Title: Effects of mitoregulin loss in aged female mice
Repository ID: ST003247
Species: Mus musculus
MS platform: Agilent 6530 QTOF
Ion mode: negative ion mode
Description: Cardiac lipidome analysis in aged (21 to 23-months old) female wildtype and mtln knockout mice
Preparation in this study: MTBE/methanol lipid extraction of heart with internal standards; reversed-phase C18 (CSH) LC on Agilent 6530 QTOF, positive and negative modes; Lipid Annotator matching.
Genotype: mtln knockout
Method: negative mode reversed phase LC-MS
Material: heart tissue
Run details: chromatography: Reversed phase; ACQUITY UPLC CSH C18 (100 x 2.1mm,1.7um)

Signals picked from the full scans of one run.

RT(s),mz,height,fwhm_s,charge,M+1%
897,849.8,3.0e2,6,-,-
897,924.8,2.8e2,10,-,-
897,921.8,5.0e2,14,1,62
897,379.7,2.4e2,9,-,-
898,935.8,5.0e2,13,-,-
898,871.8,3.6e2,12,-,-
898,860.8,3.0e2,7,-,-
899,162.8,3.0e2,10,-,-
900,959.8,2.8e2,10,-,-
900,859.8,4.7e2,11,-,-
900,861.8,4.0e2,12,-,-
900,947.8,3.7e2,11,-,-
900,885.8,3.6e2,14,-,-
901,937.8,4.4e2,14,1,68
901,911.8,4.1e2,16,1,62
901,961.8,3.6e2,10,-,-
901,940.8,2.5e2,4,-,-
902,873.8,4.8e2,11,-,-
902,923.8,4.3e2,14,-,-
902,875.8,4.2e2,11,-,-
902,863.8,3.4e2,7,-,-
902,949.8,4.8e2,12,1,59
902,925.8,4.3e2,16,-,-
902,964.8,3.0e2,3,-,-
903,887.8,4.7e2,9,-,-
903,951.8,4.3e2,14,1,85
903,899.8,3.9e2,13,-,-
903,939.8,3.7e2,11,-,-
904,341.9,4.5e2,15,-,-
904,901.8,3.6e2,9,-,-
904,989.9,3.3e2,11,-,-
904,975.8,3.2e2,9,-,-
904,877.8,2.8e2,5,-,-
904,963.8,3.9e2,14,-,-
904,889.8,3.7e2,9,-,-
904,903.8,3.5e2,9,-,-
905,891.8,2.9e2,6,-,-
906,913.8,3.4e2,11,-,-
907,119.9,5.0e2,36,-,-
907,979.9,3.4e2,14,-,-
907,977.9,3.2e2,11,-,-
909,991.9,2.9e2,10,-,-
909,915.8,3.6e2,10,-,-
909,448.6,3.5e2,34,-,-
909,927.8,3.2e2,8,-,-
909,919.9,2.9e2,4,-,-
910,931.9,3.5e2,9,-,-
910,929.9,3.5e2,9,-,-
910,917.9,3.5e2,8,-,-
910,993.9,3.3e2,14,-,-
910,1007.9,3.2e2,9,-,-
910,1005.9,3.1e2,9,-,-
910,967.9,3.0e2,16,-,-
910,941.9,3.0e2,9,-,-
910,995.9,2.9e2,6,-,-
911,981.9,3.1e2,9,-,-
912,184.9,3.2e2,6,-,-
912,955.9,2.5e2,8,-,-
913,983.0,4.3e2,6,-,-
914,945.9,3.7e2,6,-,-
914,943.9,3.1e2,5,-,-
914,1019.9,2.8e2,7,-,-
914,959.9,3.0e2,6,-,-
915,971.9,2.7e2,4,-,-
915,957.9,2.6e2,6,-,-
917,446.6,5.1e2,46,-,-
926,194.9,3.2e2,43,-,-
926,103.0,3.1e2,14,-,-
929,130.0,4.3e2,55,-,-
934,378.3,3.1e2,23,-,-
941,103.0,3.2e2,10,-,-
957,249.0,3.0e2,20,-,-
963,249.0,2.9e2,8,-,-
969,378.3,3.2e2,38,-,-
970,446.6,2.4e2,11,-,-
978,854.6,2.9e2,10,-,-
981,130.0,2.9e2,10,-,-
993,378.3,3.3e2,30,-,-
993,854.6,2.8e2,5,-,-
993,339.2,2.5e2,4,-,-
998,130.0,2.9e2,11,-,-
1004,491.4,2.9e2,3,-,-
1007,130.0,3.1e2,5,-,-
1013,791.5,2.6e2,10,-,-
1017,491.4,3.6e2,41,-,-
1020,339.2,2.6e2,6,-,-
1021,311.2,4.2e2,192,-,-
1044,339.2,3.1e2,21,-,-
1046,379.3,5.3e2,119,-,-
1047,325.2,4.7e2,98,-,-
1048,378.3,3.6e2,38,-,-
1055,380.7,5.0e2,68,-,-
1059,791.5,3.6e2,35,-,-
1059,452.9,4.1e2,3,-,-
1060,100.9,4.9e2,4,-,-
